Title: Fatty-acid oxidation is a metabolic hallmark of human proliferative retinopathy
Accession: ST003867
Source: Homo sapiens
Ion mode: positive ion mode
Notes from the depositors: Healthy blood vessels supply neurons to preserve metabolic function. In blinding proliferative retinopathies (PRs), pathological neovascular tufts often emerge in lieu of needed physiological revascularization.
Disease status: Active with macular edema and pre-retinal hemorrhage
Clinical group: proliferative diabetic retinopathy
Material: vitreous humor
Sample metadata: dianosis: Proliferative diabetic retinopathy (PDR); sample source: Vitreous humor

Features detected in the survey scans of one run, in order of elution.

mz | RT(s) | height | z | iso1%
99.512 | 365 | 5.8e4 | - | -
169.986 | 365 | 5.2e5 | - | -
148.004 | 365 | 2.0e5 | - | -
108.011 | 365 | 1.6e5 | - | -
111.055 | 365 | 1.0e5 | - | -
258.108 | 365 | 9.4e4 | - | -
512.102 | 365 | 7.8e4 | - | -
280.090 | 365 | 7.5e4 | - | -
620.170 | 365 | 6.5e4 | - | -
162.128 | 365 | 6.3e4 | - | -
316.982 | 366 | 5.9e4 | - | -
182.190 | 366 | 4.9e5 | 1 | 9
220.968 | 366 | 2.8e5 | - | -
327.207 | 366 | 1.2e5 | - | -
360.150 | 367 | 2.6e5 | 1 | 16
157.170 | 367 | 1.4e5 | - | -
261.994 | 367 | 7.1e4 | - | -
325.113 | 367 | 2.3e5 | - | -
381.079 | 367 | 1.9e5 | - | -
214.085 | 367 | 1.4e5 | - | -
327.337 | 367 | 6.4e4 | - | -
96.044 | 368 | 3.1e5 | - | -
615.957 | 368 | 1.5e5 | - | -
615.455 | 368 | 1.2e5 | 1 | 36
145.049 | 368 | 1.1e5 | - | -
367.109 | 368 | 9.7e4 | - | -
186.185 | 368 | 6.8e4 | - | -
185.117 | 368 | 6.0e4 | - | -
228.269 | 368 | 8.6e5 | 1 | 15
318.300 | 368 | 3.6e5 | 1 | 23
246.243 | 368 | 1.4e5 | - | -
305.084 | 368 | 9.0e4 | - | -
416.316 | 368 | 7.0e4 | - | -
300.290 | 369 | 1.7e5 | 1 | 21
162.076 | 369 | 1.0e5 | - | -
423.064 | 369 | 6.9e4 | - | -
139.988 | 369 | 5.4e5 | - | -
181.988 | 369 | 3.2e5 | - | -
186.981 | 369 | 3.0e5 | - | -
143.959 | 369 | 2.9e5 | - | -
111.020 | 369 | 1.9e5 | - | -
140.962 | 369 | 1.9e5 | - | -
145.954 | 369 | 1.6e5 | - | -
214.085 | 369 | 1.6e5 | - | -
215.139 | 369 | 1.4e5 | - | -
89.507 | 369 | 1.1e5 | - | -
226.228 | 369 | 1.0e5 | - | -
527.849 | 369 | 8.2e4 | - | -
504.833 | 369 | 7.4e4 | - | -
99.512 | 369 | 7.3e4 | - | -
169.977 | 369 | 5.8e4 | - | -
87.055 | 370 | 6.7e5 | - | -
140.996 | 370 | 2.5e5 | - | -
141.983 | 370 | 1.6e5 | - | -
214.085 | 370 | 1.5e5 | - | -
184.169 | 370 | 1.2e5 | - | -
490.817 | 370 | 1.1e5 | - | -
142.991 | 370 | 9.3e4 | - | -
486.823 | 370 | 7.7e4 | - | -
313.191 | 370 | 7.0e4 | - | -
359.911 | 370 | 6.6e4 | - | -
161.969 | 370 | 5.9e4 | - | -
96.044 | 370 | 8.2e5 | - | -
601.439 | 370 | 1.4e5 | 1 | 38
158.961 | 370 | 8.8e4 | - | -
244.079 | 370 | 7.3e4 | - | -
303.884 | 370 | 6.6e4 | - | -
249.970 | 370 | 6.3e4 | - | -
77.039 | 370 | 5.9e4 | - | -
299.889 | 371 | 1.2e5 | - | -
173.081 | 371 | 1.0e5 | - | -
203.052 | 372 | 1.1e6 | 1 | 6
189.123 | 372 | 1.5e5 | - | -
299.306 | 372 | 1.5e5 | - | -
244.227 | 372 | 1.5e5 | - | -
601.941 | 372 | 1.1e5 | 2 | 52
150.058 | 372 | 2.1e5 | - | -
246.095 | 372 | 6.0e4 | - | -
184.985 | 373 | 7.2e5 | - | -
86.060 | 373 | 2.9e5 | - | -
127.073 | 373 | 2.1e5 | - | -
354.932 | 373 | 9.5e4 | - | -
328.892 | 373 | 8.2e4 | - | -
226.012 | 373 | 6.6e4 | - | -
137.000 | 373 | 6.1e4 | - | -
318.886 | 373 | 5.9e4 | - | -
216.196 | 374 | 7.9e4 | - | -
214.095 | 374 | 1.3e5 | - | -
362.326 | 374 | 1.1e5 | - | -
245.074 | 374 | 8.8e4 | - | -
290.269 | 374 | 5.7e4 | - | -
327.207 | 375 | 1.8e5 | - | -
201.123 | 375 | 8.2e4 | - | -
267.170 | 375 | 1.6e5 | - | -
364.121 | 376 | 9.9e5 | 1 | 16
202.068 | 376 | 1.4e5 | - | -
105.954 | 376 | 1.3e5 | - | -
162.076 | 376 | 1.3e5 | - | -
637.468 | 376 | 9.6e4 | 2 | 69
124.076 | 376 | 8.8e4 | - | -
